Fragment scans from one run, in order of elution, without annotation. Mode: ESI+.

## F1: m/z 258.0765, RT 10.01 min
strong (>30%): 103.050 121.062 126.035 91.051 101.051
medium (5-30%): 105.061 115.053 94.058 93.046 250.127 106.063 109.082 107.057 97.003 119.039 122.058 127.038 128.086 113.027 130.040 116.050 131.159 112.036 131.068 120.963
weak (<5%): 249.822

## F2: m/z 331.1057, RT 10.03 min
strong (>30%): 106.062 314.147 329.173 267.107 91.054 295.113 303.100 134.057 99.075 261.162 275.000 301.118 105.034 121.064 130.108 312.151 132.035 148.049 328.121 315.142 95.081 275.209 313.134 300.170 123.031 131.069 302.183 271.098

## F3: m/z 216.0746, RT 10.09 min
strong (>30%): 120.044 115.049 117.058 172.074
medium (5-30%): 104.049 89.033 134.061 144.086 105.076 100.036 116.073 130.086 118.063 128.131 142.094 146.109 103.051 155.065 157.070 123.137 147.061 180.100 94.063 129.066 131.146 169.067

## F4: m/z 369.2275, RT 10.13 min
strong (>30%): 369.229
medium (5-30%): 351.121 350.147 353.120 352.177 130.060 367.182 103.060 266.111 344.189 307.099 253.110 309.084 111.033 275.147 295.112 310.091 108.101 311.153 281.110 121.068 304.126 105.071 97.022 109.043 312.108 111.974 283.174

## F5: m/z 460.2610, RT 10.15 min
strong (>30%): 460.260
medium (5-30%): 444.159
weak (<5%): 458.178 443.171 290.160 442.250 156.038 120.070 429.112 269.185 426.112 426.246 344.098 259.075 368.122 258.097 396.316 407.112 127.130 130.111 398.117 411.751 280.056 311.142 368.222 402.057 117.057 313.018

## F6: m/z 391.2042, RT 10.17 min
strong (>30%): 391.202
medium (5-30%): 361.156 105.066 345.116 333.148 291.126
weak (<5%): 313.097 106.069 389.169 91.049 343.158 374.138 372.102 375.163 273.127 334.154 346.130 319.111 345.242 317.112 318.142 373.163 301.162 320.091 325.165 376.174 122.095 328.019

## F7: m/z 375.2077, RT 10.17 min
strong (>30%): 375.204
medium (5-30%): 331.183 317.157 332.187
weak (<5%): 105.069 120.048 373.172 288.139 359.152 273.141 290.143 303.164 276.137 91.049 316.122 356.157 301.148 300.122 278.997 318.175 344.124 345.181 330.139 302.162 315.147 277.134 106.057 253.175

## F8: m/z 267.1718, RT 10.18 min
strong (>30%): 142.120 100.074 265.085 256.062 132.038 107.047 91.051 128.960
medium (5-30%): 106.065 121.036 102.040 112.030 62.997 110.047 134.032 128.037

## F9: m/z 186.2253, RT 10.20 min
strong (>30%): 130.159 186.222
medium (5-30%): 115.057 91.054 126.036 141.069 144.045 130.858

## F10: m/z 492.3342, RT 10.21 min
strong (>30%): 492.328
medium (5-30%): 473.215 474.301 120.078 456.320 475.207 283.123 490.330 458.294 476.185 294.111 282.120 293.165 299.105 95.086 477.226 358.117 490.110 145.109 319.148 347.164 379.188
weak (<5%): 320.140 289.099 311.055 326.083 374.127 264.192

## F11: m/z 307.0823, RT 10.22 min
strong (>30%): 106.043 261.082
medium (5-30%): 289.085 134.061 105.070 300.734 265.103 262.213 278.141 262.096 145.076 279.097 144.047 291.120 91.023 305.124 163.052 270.164 100.054 164.041 274.060 122.057 154.072 130.934 103.047 107.044 120.085 113.016

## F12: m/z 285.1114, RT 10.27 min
strong (>30%): 103.050 285.109 91.051 269.116 138.131 133.969
medium (5-30%): 137.065 94.013 119.051 92.059 133.068 163.026 93.083 283.140 122.066 147.035 120.085 104.063 108.078 130.050 107.053 143.041 266.206 121.104 151.040 267.110 202.951 277.104

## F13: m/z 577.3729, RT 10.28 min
strong (>30%): 345.114 518.329 348.172 346.140 349.150 303.132 496.116 274.117 347.150 575.190 327.113 350.071
medium (5-30%): 291.106 379.154 361.108 465.178 531.111 314.123 367.079 350.160 515.269 331.111 318.099 558.220 304.110 433.297 563.285 530.232

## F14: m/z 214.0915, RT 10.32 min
strong (>30%): 115.053 120.041 129.053 92.043 103.075
medium (5-30%): 130.067 95.067 143.067 138.072 132.039 102.060 121.072 105.073 131.063 166.086 212.105 128.041 108.049 145.933 89.043 91.925 98.065 150.084

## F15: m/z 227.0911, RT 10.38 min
strong (>30%): 140.048
medium (5-30%): 113.035 141.052 185.069 167.062
weak (<5%): 107.076 116.051

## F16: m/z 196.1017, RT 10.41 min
strong (>30%): 136.074
medium (5-30%): 115.055 94.058 93.054 137.075 107.065 104.051 108.078 118.061 106.061 117.063 135.040
weak (<5%): 113.045 134.075 150.031 105.043 124.102 120.042 178.062 91.054 129.991 150.090

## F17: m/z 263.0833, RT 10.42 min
strong (>30%): 120.075 261.067 98.048 93.054 132.063 91.050 115.047 112.043 119.053 190.064
medium (5-30%): 164.049 107.061 138.040 261.144 112.106 126.041 134.093 128.053 125.064 129.068 246.160 121.053 101.015 110.898 108.068
weak (<5%): 177.191

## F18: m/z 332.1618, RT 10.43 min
strong (>30%): 120.043 105.067 113.102 132.040 96.078 330.152 314.153 272.045 317.121 313.103
medium (5-30%): 291.070 289.117 287.153 119.085 104.047 306.168 313.194 121.019 130.060 279.135 112.124 263.169 296.135 95.080 288.103 300.089 318.153 118.082

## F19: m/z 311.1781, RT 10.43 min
strong (>30%): 311.174
medium (5-30%): 293.163
weak (<5%): 182.085 292.103 294.156 91.051 309.188 111.068 287.004 282.137 265.173 109.069 106.054 275.222 270.107 138.933 105.061 125.073 136.069 190.973 283.104 285.190 121.062 154.976 264.111 232.139 181.077 276.077

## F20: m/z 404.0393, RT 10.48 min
strong (>30%): 387.154 385.176 310.008 327.143 288.084 91.050 268.997 331.192 375.111 342.139 386.149 351.216 270.001 287.013 288.186 336.125 360.126 313.144 250.100 316.104 293.105 294.080 311.022 331.080 130.065 289.127 271.133 356.353

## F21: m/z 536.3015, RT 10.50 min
strong (>30%): 536.305
medium (5-30%): 518.288 295.152
weak (<5%): 324.069 534.212 121.058 517.160 534.338 281.124 419.130 422.168 517.359 332.166 330.099 263.128 276.108 459.267 329.131 474.251 503.195 345.179 357.088 321.144 322.118 304.132 481.694 445.128 443.104

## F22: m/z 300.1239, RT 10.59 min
strong (>30%): 91.049 136.072 103.051 119.054
medium (5-30%): 92.053 298.152 130.060 106.075 281.088 267.188 129.066 118.058 105.068 95.053 132.035 107.079 114.053 96.080 100.074 124.038 123.066 259.059 261.134 283.054 121.038 115.020 265.140 279.096

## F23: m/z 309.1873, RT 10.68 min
strong (>30%): 103.053 275.208 291.176 272.117 288.095
medium (5-30%): 275.086 115.049 118.055 123.057 129.041 106.065 307.144 130.063 278.064 292.063 287.085 282.110 265.123 121.117 158.920 290.088 105.044 113.055 120.034 257.104 273.153 91.045 276.148

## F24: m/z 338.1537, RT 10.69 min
strong (>30%): 320.130 336.146 107.053 105.065 321.144 262.148 322.138 319.082 329.165 275.123 267.106 276.095 284.144 303.235 295.100 319.281 144.038 289.993 112.031 291.153 132.065 121.041 318.138 109.047 120.084 264.087 321.266 255.115

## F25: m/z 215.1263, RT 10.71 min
strong (>30%): 107.046 120.047 115.052 105.069 129.060 95.078
medium (5-30%): 99.045 121.083 126.038 128.059 106.076 103.027 111.111 114.031 124.048 138.058 96.083 116.056 110.116 156.108 117.055 131.130 139.099 108.061 118.061 130.065 145.069 106.987

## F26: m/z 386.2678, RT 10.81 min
strong (>30%): 386.267
medium (5-30%): 368.246 367.218 384.247 96.078
weak (<5%): 326.154 370.180 107.041 327.149 343.131 140.066 311.208 300.142 307.157 275.138 329.109 369.130 126.111 117.068 258.089 312.997 371.193 272.048 142.072 251.089 257.074 351.056 281.174

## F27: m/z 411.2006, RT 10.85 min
strong (>30%): 411.197
weak (<5%): 377.130 395.106 392.128 105.066 341.200 352.169 382.315 393.113 409.183 98.094 323.141 336.184 312.184 293.185 393.778 306.136 94.063 96.086 381.188 375.045 91.049 137.052 287.119 366.150 315.125 390.423 329.025

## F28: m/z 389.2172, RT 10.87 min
strong (>30%): 387.237 369.135 105.070 291.177 387.120 312.052 344.148 331.185 149.019 360.139 111.040 313.105 343.172 373.185 121.015 355.080 370.143 271.169 309.204 337.076 348.102 296.133 124.072 107.043 264.111 98.056 286.052 342.096

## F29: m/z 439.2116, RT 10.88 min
strong (>30%): 345.197 437.199 329.160 346.200
medium (5-30%): 362.218 121.056 396.126 423.219 363.093 365.117 360.217 405.177 260.068 382.174 318.016 375.190 422.257 132.086 406.107 403.248 421.248 105.077 278.144 314.135 146.057 324.149 122.058 271.049

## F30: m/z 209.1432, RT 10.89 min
strong (>30%): 115.053 98.055 107.083 108.053
medium (5-30%): 95.078 121.077 114.026 110.068 109.112 152.046 193.094 106.061 149.047 97.054 103.045 105.063 132.054 159.942 134.088 169.087 117.048 93.059 114.096 160.074 142.042 111.072 94.052 146.060

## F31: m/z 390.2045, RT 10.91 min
strong (>30%): 285.108 327.126 130.067 388.201 105.071 374.154 111.038 91.055 272.163 271.153 103.049 330.164 120.079 149.025 373.138
medium (5-30%): 299.150 124.084 374.264 284.119 305.179 93.034 371.218 134.100 297.107 331.082 259.109 286.112 292.183

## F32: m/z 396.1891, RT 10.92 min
strong (>30%): 396.188
medium (5-30%): 379.103 368.197 104.044 360.159 334.175 303.159 318.165 304.111 314.118 345.098 257.129 269.183 357.827 359.111 130.074 369.211 121.036 361.088 378.083 107.062 307.301 123.073 287.105 300.086 311.159 348.120 380.102

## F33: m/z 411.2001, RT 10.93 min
strong (>30%): 411.195
medium (5-30%): 98.095 105.065 382.314
weak (<5%): 409.178 351.159 392.206 91.046 352.094 272.091 339.172 349.180 120.039 134.053 289.087 389.143 380.298 307.120 366.110 126.096 284.135 394.169 341.234 94.043 355.032 107.082 353.107 296.091

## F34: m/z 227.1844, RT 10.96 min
strong (>30%): 114.090 115.054 98.092
medium (5-30%): 154.157 116.051 113.033 105.033 154.062 182.057 99.093 110.087 227.186 103.050 170.058 130.053 96.075 86.092 107.082 155.059 156.080 109.093 128.055 126.093 117.056
weak (<5%): 91.048 112.105 108.077

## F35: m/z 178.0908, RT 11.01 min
strong (>30%): 91.051 103.047
medium (5-30%): 121.066 56.975 135.079 118.061 102.036
weak (<5%): 95.017

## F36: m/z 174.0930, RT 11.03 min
strong (>30%): 96.041 115.051 91.048 126.040 103.073

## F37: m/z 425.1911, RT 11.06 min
strong (>30%): 425.189
medium (5-30%): 395.143 331.175 315.147 380.143 396.142 406.275 376.220 409.142 407.265
weak (<5%): 332.172 423.176 407.147 368.159 408.272 299.101 114.093 394.123 410.149 347.215 350.116 325.117 158.083 358.137 383.172 110.061 121.072 382.121

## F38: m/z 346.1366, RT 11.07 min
strong (>30%): 314.110 315.116
medium (5-30%): 125.068 116.048 275.196 162.056 291.175 344.153 285.096 277.172 310.245 295.199 120.044 311.203 284.076 327.165 109.081 285.168 105.080 146.022 293.194 121.065 110.058 269.123 282.098 268.987 103.062 151.061

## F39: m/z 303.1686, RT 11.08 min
strong (>30%): 303.167 285.142
medium (5-30%): 267.154 287.109 121.068 286.100 91.055 283.118 106.065
weak (<5%): 301.220 113.048 261.124 122.079 253.111 103.054 96.080 269.112 117.059 256.146 98.091 105.062 100.072 147.097 259.071 301.152 268.161 107.115 288.125

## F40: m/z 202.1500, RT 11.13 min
strong (>30%): 115.059 120.037 104.046 146.062 123.128 86.087 91.052 103.060 133.098 95.077
medium (5-30%): 159.144 117.063 151.119 175.180 107.067

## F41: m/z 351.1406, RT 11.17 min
strong (>30%): 292.100 309.120 351.140 264.095 293.109 310.112 294.109
medium (5-30%): 275.105 307.107 315.123 298.095 334.149 349.144 306.192 272.168 317.209 129.038 250.090 142.089 331.225 305.129 286.148 340.127 349.276 289.080 293.244 108.043 271.076

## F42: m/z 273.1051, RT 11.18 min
strong (>30%): 273.104 91.046 116.104
medium (5-30%): 115.055 128.053 107.046 120.076 162.034 254.163 271.087 127.056 184.072 97.061 105.070 256.092 112.078 153.064 154.063 255.088 130.152
weak (<5%): 257.114 93.068 108.980 121.101 94.052 117.108 257.211 91.122

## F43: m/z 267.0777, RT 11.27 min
strong (>30%): 267.077
medium (5-30%): 103.051 120.075 92.046 265.109 104.066 121.070
weak (<5%): 98.983 105.055 125.018 107.080 119.091 110.086 116.044 117.060 106.071 128.063 251.161 103.939 133.088 115.071

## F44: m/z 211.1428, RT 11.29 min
strong (>30%): 115.049 98.052 107.081 112.019 99.058
medium (5-30%): 105.071 106.061 121.068 135.090 93.074 184.078 109.089 128.058 91.050 94.063 103.049 108.047 114.091 140.053 149.103 123.096 117.069 122.090 113.048 115.928 150.109 114.045 111.107

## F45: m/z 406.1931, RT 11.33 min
strong (>30%): 300.132 282.119 107.049
medium (5-30%): 301.133 404.207 92.052 91.054 389.135 130.069 113.053 283.124 108.046 331.100 121.056 93.067 349.145 286.105 352.250 312.119 314.126 361.151 115.051 125.076 307.124 327.061 345.126 388.108 97.025

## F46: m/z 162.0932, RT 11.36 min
strong (>30%): 105.066
medium (5-30%): 103.058 104.045 103.285
weak (<5%): 105.284

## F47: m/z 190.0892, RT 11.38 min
strong (>30%): 91.050 120.076 103.051
medium (5-30%): 128.062 130.052 102.042 129.066 105.062 114.025 134.056 148.067 121.064 107.075 155.083 128.997

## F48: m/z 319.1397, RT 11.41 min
strong (>30%): 273.137
medium (5-30%): 319.136 105.046 274.139 275.089 132.056 133.037 129.994 136.051 91.050
weak (<5%): 178.068

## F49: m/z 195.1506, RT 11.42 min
strong (>30%): 107.056 123.088 133.086 135.086 122.083 108.070 98.058
medium (5-30%): 121.078 95.062 105.049 109.066 120.078 92.044 94.059 118.057 124.128 105.089 147.078 125.098 96.063 85.978 145.064 177.143 119.987 92.987
weak (<5%): 91.041 129.060

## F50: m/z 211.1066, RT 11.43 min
strong (>30%): 115.050 91.050 98.054 92.053
medium (5-30%): 103.052 138.124 113.043 107.085 108.053 119.080 142.063 97.061 140.050 109.099 86.092 116.061 154.057 135.010 166.117 112.070 135.091 106.075 120.072 95.063
weak (<5%): 120.975

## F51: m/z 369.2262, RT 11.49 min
strong (>30%): 367.202
medium (5-30%): 351.142
weak (<5%): 135.076 324.127 352.153

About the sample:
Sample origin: Streptomyces
MS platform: micrOTOF-Q II
Preparation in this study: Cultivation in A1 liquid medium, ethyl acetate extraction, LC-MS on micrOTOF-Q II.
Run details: material: bacterial culture extract; extract: ethyl acetate; strain: BRB-033; medium: A1 liquid medium; method: micrOTOF-Q II
Data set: Marine Bacteria from Sao / Brazil
